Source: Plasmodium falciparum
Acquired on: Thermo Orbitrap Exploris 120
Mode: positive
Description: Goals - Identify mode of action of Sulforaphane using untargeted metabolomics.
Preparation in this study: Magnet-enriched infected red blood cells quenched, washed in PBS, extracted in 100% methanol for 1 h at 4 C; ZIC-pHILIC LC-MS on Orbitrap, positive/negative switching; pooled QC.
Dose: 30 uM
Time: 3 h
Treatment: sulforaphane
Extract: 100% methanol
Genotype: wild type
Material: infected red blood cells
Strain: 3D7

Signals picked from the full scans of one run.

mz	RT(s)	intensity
118.086	510	2.9e7
178.035	511	1.4e7
118.086	514	5.9e7
132.102	514	3.0e7
75.502	514	3.2e6
114.037	514	2.9e6
384.188	517	7.9e6
132.102	518	4.2e7
187.108	518	4.5e6
118.086	519	5.4e7
86.096	519	1.3e7
75.502	519	3.2e6
132.102	521	4.2e7
114.037	531	3.6e6
188.128	532	4.8e6
150.058	535	9.6e6
187.108	537	5.6e7
75.502	537	3.2e6
178.035	538	1.8e7
171.113	538	3.2e6
104.071	538	2.8e6
969.232	544	6.0e6
114.037	544	3.3e6
485.119	545	4.9e8
217.118	545	2.5e7
188.071	545	4.0e6
205.097	545	3.9e6
696.207	545	3.9e6
475.326	546	4.4e6
114.037	547	3.4e6
75.502	550	2.9e6
104.071	551	2.7e6
507.101	553	2.7e6
616.177	554	5.8e6
171.113	554	3.2e6
75.502	555	3.0e6
104.071	559	3.5e6
118.123	560	2.8e6
130.086	563	3.0e7
213.098	564	1.6e7
341.174	566	4.6e6
118.123	566	3.2e6
131.090	566	2.5e6
75.502	567	3.0e6
130.086	569	4.5e7
203.139	569	9.3e6
84.081	569	3.0e6
278.123	570	2.7e6
118.086	571	1.8e7
172.133	571	2.6e6
75.502	574	3.3e6
241.155	575	3.5e6
118.086	578	3.1e7
116.071	578	1.0e7
72.081	578	9.2e6
172.133	578	6.3e6
152.057	581	3.0e6
262.129	583	6.3e6
116.071	584	8.6e7
229.155	585	2.4e6
731.240	587	2.8e6
116.071	588	1.3e8
117.074	588	6.9e6
70.065	588	5.7e6
327.159	589	5.4e6
224.128	589	3.5e6
255.101	592	1.5e7
340.761	593	4.5e7
75.502	593	3.1e6
160.133	596	6.7e6
118.123	597	5.3e6
162.112	598	2.6e7
90.091	598	3.2e6
146.118	599	1.0e7
701.494	599	5.3e6
182.081	599	4.1e6
327.130	600	1.7e7
385.129	600	1.2e7
596.217	600	6.1e6
234.077	600	2.8e6
118.123	606	5.4e6
104.071	607	2.9e6
182.081	608	1.2e7
246.181	610	2.8e6
166.053	612	6.7e6
118.123	612	4.8e6
461.272	613	3.8e6
230.114	614	1.6e7
441.202	614	3.7e6
123.055	617	3.8e6
73.791	618	4.0e6
348.070	619	1.8e7
258.110	619	6.9e6
813.685	619	2.9e6
559.158	620	8.9e6
815.701	620	2.6e6
789.620	620	2.4e6
123.055	622	7.2e6
118.123	622	4.7e6
118.086	622	3.0e6
212.095	623	1.7e8
664.117	623	1.0e8
332.562	623	2.3e7
214.091	623	7.7e6
73.791	623	4.9e6
542.069	623	4.4e6
170.058	626	2.7e6
436.746	628	4.8e6
184.073	628	2.7e6
123.055	629	7.9e6
170.058	629	3.1e6
490.251	629	3.2e6
123.055	631	6.2e6
118.123	632	3.6e6
473.120	633	1.5e7
375.224	633	3.3e6
75.502	633	3.2e6
665.101	639	2.9e6
258.110	640	4.8e7
234.077	645	5.0e6
205.068	648	3.5e6
251.070	650	8.0e6
104.071	650	2.7e6
330.073	651	4.9e6
308.091	652	1.2e8
519.179	652	7.2e6
215.618	652	5.5e6
615.175	652	5.3e6
90.091	652	3.8e6
430.230	652	3.7e6
75.502	652	3.2e6
132.065	652	3.0e6
404.214	655	9.5e6
132.077	659	3.1e7
132.066	659	1.7e7
498.402	659	3.8e6
491.157	660	5.0e6
132.077	660	1.1e8
75.502	662	3.0e6
132.066	663	8.7e6
185.076	664	5.8e7
184.067	664	6.9e6
120.065	664	4.8e6
86.096	664	2.5e6
133.080	665	1.2e7
184.065	665	3.0e6
550.206	667	7.0e6
133.074	667	3.1e6
368.143	668	2.0e7
186.077	668	9.4e6
184.078	669	8.0e6
249.108	670	5.7e6
86.096	670	3.4e6
184.073	670	1.3e9
132.077	670	2.8e8
367.139	670	1.9e8
315.143	670	2.2e7
202.078	670	6.2e6
185.071	670	4.1e6
369.144	670	3.0e6
343.165	671	4.6e6
184.077	672	1.3e7
184.081	672	3.2e6
427.106	673	4.9e6
184.068	674	7.5e6
90.055	674	3.7e6
395.161	675	1.4e7
471.159	676	4.3e6
206.055	676	3.2e6
147.076	677	5.6e6
148.060	678	6.9e7
102.055	678	3.0e6
262.051	679	2.6e7
489.115	679	9.0e6
214.084	679	6.0e6
453.149	679	2.6e6
185.077	680	3.3e7
428.037	681	2.5e6
147.076	681	1.0e8
244.166	681	5.1e6
230.096	682	2.6e7
156.077	682	1.2e7
288.093	683	4.1e7
213.098	683	6.4e6
336.048	683	4.0e6
130.050	684	4.9e7
214.091	684	3.6e6
75.502	685	2.8e6
358.164	686	2.7e6
147.076	687	1.7e8
130.050	687	5.8e7
84.044	687	1.2e7
148.080	688	8.7e6
428.179	688	4.2e6
134.045	691	9.2e6
456.201	691	5.0e6
245.113	692	5.0e7
134.045	694	8.7e6
485.199	699	5.8e6
133.061	699	5.2e6
133.061	701	6.2e6
104.071	701	5.5e6
442.186	701	2.5e6
310.075	702	4.1e6
231.098	705	5.8e7
90.091	706	4.7e6
498.402	706	2.7e6
156.077	712	5.5e6
142.026	712	3.0e6
284.172	712	4.6e6
166.089	713	2.6e6
122.081	713	2.4e6
234.077	714	1.1e7
399.145	714	4.7e6
128.953	718	2.5e6
122.081	719	4.1e6
251.629	720	3.6e6
703.500	721	2.6e6
701.494	723	3.1e7
351.250	723	2.1e7
262.907	731	2.5e6
142.948	733	5.1e6
164.930	734	4.7e6
128.953	735	1.9e7
226.905	736	4.2e6
186.912	737	4.9e6
266.897	737	3.0e6
128.953	746	5.2e7
128.953	757	7.6e7
234.918	757	5.7e7
252.928	769	5.2e6
464.883	769	5.2e6
128.953	770	9.2e7
654.830	772	5.1e6
274.910	775	6.4e7
340.882	775	3.3e7
446.846	775	1.6e7
424.865	775	1.1e7
570.847	775	6.4e6
632.848	775	6.0e6
716.830	775	5.4e6
548.865	775	5.2e6
592.829	775	5.0e6
676.812	775	4.7e6
358.893	775	4.4e6
800.812	775	4.2e6
884.795	775	3.8e6
614.811	775	3.5e6
738.812	775	3.4e6
636.793	775	3.2e6
906.777	775	3.0e6
694.848	775	2.6e6
486.839	776	8.5e6
552.811	776	7.7e6
486.865	776	7.4e6
526.883	776	6.2e6
508.847	776	5.0e6
698.794	776	3.6e6
380.900	776	3.4e6
968.778	776	2.7e6
314.903	776	2.6e6
592.804	776	2.5e6
128.954	777	8.8e7
168.946	778	3.3e7
318.900	778	1.4e7
208.939	778	5.5e6
128.953	779	9.4e7
234.918	779	7.6e7
380.875	779	1.9e7
402.883	779	1.1e7
296.918	779	4.0e6
822.794	779	3.0e6
658.775	779	2.7e6
530.829	781	4.1e6
128.953	783	8.8e7
128.953	797	6.7e7
249.157	805	6.5e6
90.091	805	2.9e6
475.325	808	5.4e7
90.091	808	3.3e6
415.224	808	2.7e6
90.091	813	3.9e6
409.231	813	3.3e6
351.250	824	2.6e7
362.242	824	2.9e6
128.953	828	4.5e6
401.265	829	3.4e6
227.175	834	4.9e7
454.347	834	2.6e7
90.091	834	6.6e6
453.845	834	3.3e6
118.086	835	2.9e6
166.089	835	2.7e6
72.081	835	2.7e6
387.249	838	1.9e7
341.263	839	1.0e7
166.089	839	2.9e6
453.344	842	1.0e8
206.152	842	6.2e6
455.350	842	3.4e6
470.370	845	4.6e6
340.259	846	1.1e8
212.095	846	1.8e7
679.512	847	5.0e7
681.518	847	4.4e6
90.091	848	5.5e6
680.515	850	2.1e7
166.089	853	3.5e6
359.238	854	4.9e6
176.875	854	4.8e6
106.086	855	3.9e6
131.118	856	2.5e7
118.086	857	2.4e6
106.086	859	3.9e6
131.118	860	2.7e7
178.873	864	2.6e6
491.300	867	2.6e7
717.468	867	2.1e7
176.875	867	1.2e7
106.086	867	5.0e6
265.131	867	4.8e6
425.205	867	3.3e6
94.930	868	1.0e7
492.303	870	6.5e6
118.086	874	2.8e6
369.250	882	5.0e6
166.089	882	3.8e6
224.128	882	2.6e6
357.250	883	1.9e7
179.128	885	6.1e6
90.091	885	4.6e6
90.091	891	5.8e6
118.086	891	3.3e6
89.071	891	2.6e6
388.253	896	4.0e6
250.051	896	5.0e6
104.107	896	2.9e6
203.150	898	4.2e6
104.107	900	2.4e7
118.086	900	2.6e6
166.089	901	4.7e6
701.494	901	2.5e6
104.107	906	9.5e7
189.160	906	6.6e7
203.150	906	1.2e7
90.091	906	5.8e6
498.402	906	4.0e6
118.086	906	2.6e6
89.071	908	3.1e6
104.107	909	9.2e7
190.163	909	5.2e6
90.091	913	5.1e6
246.181	914	5.4e6
133.097	919	4.6e6
118.086	919	2.7e6
475.326	920	5.0e6
234.077	920	2.5e6
133.097	921	4.7e6
257.933	926	5.9e6
74.096	927	2.8e6
265.112	936	4.7e6
147.113	947	3.4e7
130.086	948	4.8e6
358.201	949	7.3e6
90.091	956	3.7e6
74.096	958	2.9e6
90.091	967	4.6e6
74.096	967	3.0e6
212.095	970	3.6e7
74.096	977	3.0e6
227.175	977	1.8e7
118.086	989	2.5e6
214.091	989	2.6e6
74.096	991	3.3e6
373.233	992	1.2e7
118.086	992	2.5e6
214.091	997	3.2e6
118.086	997	2.7e6
175.119	998	1.0e8
90.091	998	5.6e6
386.207	1002	1.2e7
176.122	1002	6.9e6
74.096	1002	3.3e6
90.091	1006	6.7e6
214.091	1006	3.5e6
118.086	1006	2.9e6
176.122	1007	4.9e6
90.091	1009	6.0e6
176.122	1013	2.5e6
90.091	1017	5.6e6
118.086	1018	2.5e6
227.175	1019	1.3e7
214.091	1019	3.7e6
74.096	1022	3.2e6
214.091	1023	3.8e6
227.175	1029	1.4e7
74.096	1033	3.2e6
90.091	1035	4.7e6
288.093	1037	9.8e6
214.091	1037	4.7e6
